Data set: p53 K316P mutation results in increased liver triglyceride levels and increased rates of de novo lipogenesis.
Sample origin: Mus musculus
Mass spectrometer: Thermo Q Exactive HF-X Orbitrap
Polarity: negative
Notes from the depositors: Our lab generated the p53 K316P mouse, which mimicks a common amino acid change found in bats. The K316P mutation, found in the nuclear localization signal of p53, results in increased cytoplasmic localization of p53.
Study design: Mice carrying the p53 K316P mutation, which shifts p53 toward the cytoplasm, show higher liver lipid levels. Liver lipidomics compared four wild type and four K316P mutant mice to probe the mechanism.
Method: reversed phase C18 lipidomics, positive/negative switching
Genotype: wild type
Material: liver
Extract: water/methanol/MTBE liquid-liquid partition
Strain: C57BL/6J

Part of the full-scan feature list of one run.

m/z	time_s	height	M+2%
290.9875	766	7.3e4	-
476.9986	766	6.5e4	-
760.6240	767	3.2e5	-
1463.9625	767	2.3e5	-
1468.9358	767	1.7e5	-
385.0104	767	1.2e5	-
361.0099	767	1.1e5	-
336.9914	767	9.0e4	-
284.0202	767	7.3e4	-
259.0174	769	1.5e5	-
863.6147	769	1.3e5	-
410.9888	769	1.1e5	-
305.0031	769	1.1e5	-
342.9998	769	1.0e5	-
833.5159	769	9.8e4	-
515.0137	769	9.0e4	-
549.0173	769	8.7e4	-
360.9910	769	8.3e4	-
1012.7767	770	5.2e5	-
1494.9508	770	4.6e5	-
256.0253	770	2.5e5	-
1515.9340	770	1.5e5	-
346.9944	770	1.2e5	-
331.0217	770	9.5e4	-
454.9952	770	7.8e4	-
827.7033	771	1.3e6	-
682.6365	771	9.1e5	-
736.6836	771	6.5e5	-
636.6312	771	4.8e5	-
680.6567	771	3.7e5	-
726.6633	771	2.5e5	-
1418.9229	771	2.3e5	-
955.7127	771	2.3e5	-
467.0138	771	1.1e5	-
312.9191	773	1.8e5	-
779.6013	773	1.7e5	-
805.5799	773	1.6e5	-
348.9914	773	1.1e5	-
828.6521	774	5.9e5	-
1444.9388	774	5.4e5	-
914.7859	774	5.1e5	-
1665.9585	774	1.9e5	-
569.0239	774	1.8e5	-
350.9887	774	1.5e5	-
513.0173	774	1.3e5	-
870.6391	776	8.7e5	-
1306.2562	776	7.5e5	-
738.6625	776	6.4e5	-
618.6194	776	6.4e5	-
783.5257	776	6.0e5	44
600.6105	776	5.7e5	-
681.0368	776	5.6e5	-
1387.1563	776	4.5e5	66
743.5484	776	3.9e5	-
650.0519	776	2.7e5	-
852.5742	776	2.6e5	-
1134.7523	776	2.5e5	-
909.0382	776	2.5e5	-
266.9867	776	2.2e5	-
861.5447	776	1.9e5	-
451.0199	776	1.8e5	-
353.0042	776	1.8e5	-
247.0000	776	1.8e5	-
373.0103	776	1.8e5	-
772.6439	776	1.7e5	-
341.0040	776	1.6e5	-
302.9872	776	1.5e5	-
314.9877	776	1.5e5	-
331.0003	776	1.4e5	-
339.0072	776	1.3e5	-
773.4967	777	5.5e5	81
678.6419	777	4.7e5	-
1014.7921	777	4.3e5	40
218.7145	777	3.1e5	-
1367.9007	777	2.7e5	-
832.5121	777	2.0e5	-
1216.8328	777	1.9e5	-
394.9948	777	1.8e5	-
408.9921	777	1.5e5	-
298.9936	777	1.5e5	-
244.9844	777	1.5e5	-
392.9976	777	1.3e5	-
555.0080	777	1.3e5	-
406.9950	777	1.3e5	-
372.9909	777	1.3e5	-
389.0045	777	1.3e5	-
382.9951	777	1.2e5	-
284.9970	777	1.1e5	-
481.0111	777	1.1e5	-
710.6681	778	1.1e6	-
1393.9197	778	5.5e5	-
746.6462	778	2.2e5	-
851.5650	778	1.7e5	-
358.9949	778	1.6e5	-
988.7768	780	8.2e5	29
1037.7808	780	1.9e5	-
420.9924	780	1.3e5	-
413.0045	780	1.2e5	-
1441.9185	781	1.0e6	-
299.0686	781	3.8e5	-
1525.8899	781	3.3e5	-
542.0894	781	3.2e5	-
1011.7676	781	2.6e5	-
303.0271	781	2.3e5	-
248.9962	781	1.5e5	-
490.9955	781	1.4e5	-
385.0107	781	1.1e5	-
1526.8945	782	6.7e5	-
1491.9331	782	5.3e5	-
1483.9044	782	5.2e5	-
1102.7920	782	3.4e5	-
1671.9001	782	3.2e5	70
1545.8718	782	3.0e5	-
722.4744	782	2.6e5	-
1559.9229	782	2.1e5	-
1620.8916	782	2.0e5	-
415.0014	782	1.5e5	-
401.0043	782	1.4e5	-
404.9977	782	1.2e5	-
331.0217	782	1.2e5	-
497.0055	782	1.1e5	-
500.9985	782	1.1e5	-
1603.9128	784	7.1e5	-
663.6507	784	5.1e5	-
1552.9072	784	4.1e5	-
532.2148	784	3.3e5	-
1593.8806	784	2.6e5	-
1612.8589	784	2.0e5	-
828.5761	784	1.8e5	-
254.9866	784	1.6e5	-
499.0207	784	1.6e5	-
494.1067	784	1.5e5	-
501.0367	784	1.5e5	-
1739.8949	784	1.4e5	-
342.9998	784	1.3e5	-
328.9850	784	1.2e5	-
403.0017	784	1.1e5	-
430.9954	784	9.3e4	-
697.6562	785	1.4e6	-
1585.9396	785	1.0e6	46
686.6261	785	8.2e5	-
651.6512	785	7.0e5	-
1653.9274	785	3.7e5	61
1533.9209	785	3.0e5	-
747.9825	785	3.0e5	-
1602.9209	785	3.0e5	-
766.6953	785	2.8e5	-
750.7008	785	2.3e5	-
1365.9791	785	2.2e5	-
720.6898	785	2.1e5	-
756.6679	785	1.9e5	-
286.9934	785	1.6e5	-
1687.8720	785	1.5e5	-
1721.9135	785	1.5e5	-
1610.8639	785	1.5e5	-
1466.9786	785	1.4e5	-
425.0042	785	1.3e5	-
714.5112	785	1.3e5	-
294.9817	785	8.8e4	-
694.6733	786	5.6e5	-
740.6793	786	4.0e5	-
1576.9115	786	3.0e5	-
1565.9610	786	2.5e5	-
1103.7963	786	2.2e5	-
1661.8727	786	1.8e5	-
310.1783	786	1.5e5	-
306.9997	786	1.4e5	-
549.0174	786	1.4e5	-
356.9980	786	1.4e5	-
383.0136	786	1.3e5	-
669.0532	786	1.2e5	-
411.0075	786	1.1e5	-
377.0866	786	1.0e5	-
393.0167	786	9.8e4	-
1407.9334	788	2.0e5	-
350.1261	788	1.5e5	-
794.5722	788	1.4e5	-
419.0131	788	1.1e5	-
395.0132	788	8.9e4	-
662.6474	789	1.1e6	-
698.6237	789	7.9e5	37
1032.8026	789	5.5e5	-
1588.9525	789	2.7e5	-
505.0115	789	1.4e5	-
387.0267	789	1.1e5	-
1520.9636	790	1.4e6	-
1500.9905	790	1.2e6	-
1561.9371	790	1.2e6	50
692.6567	790	8.0e5	-
1509.9217	790	5.9e5	-
1578.9168	790	4.9e5	-
724.6831	790	4.5e5	-
1551.9011	790	4.0e5	-
1619.8845	790	2.6e5	-
259.0175	790	1.8e5	-
296.9970	790	1.6e5	-
445.0109	790	1.1e5	-
1369.9157	792	5.0e5	-
1571.8835	792	2.5e5	-
1527.8976	793	5.0e5	-
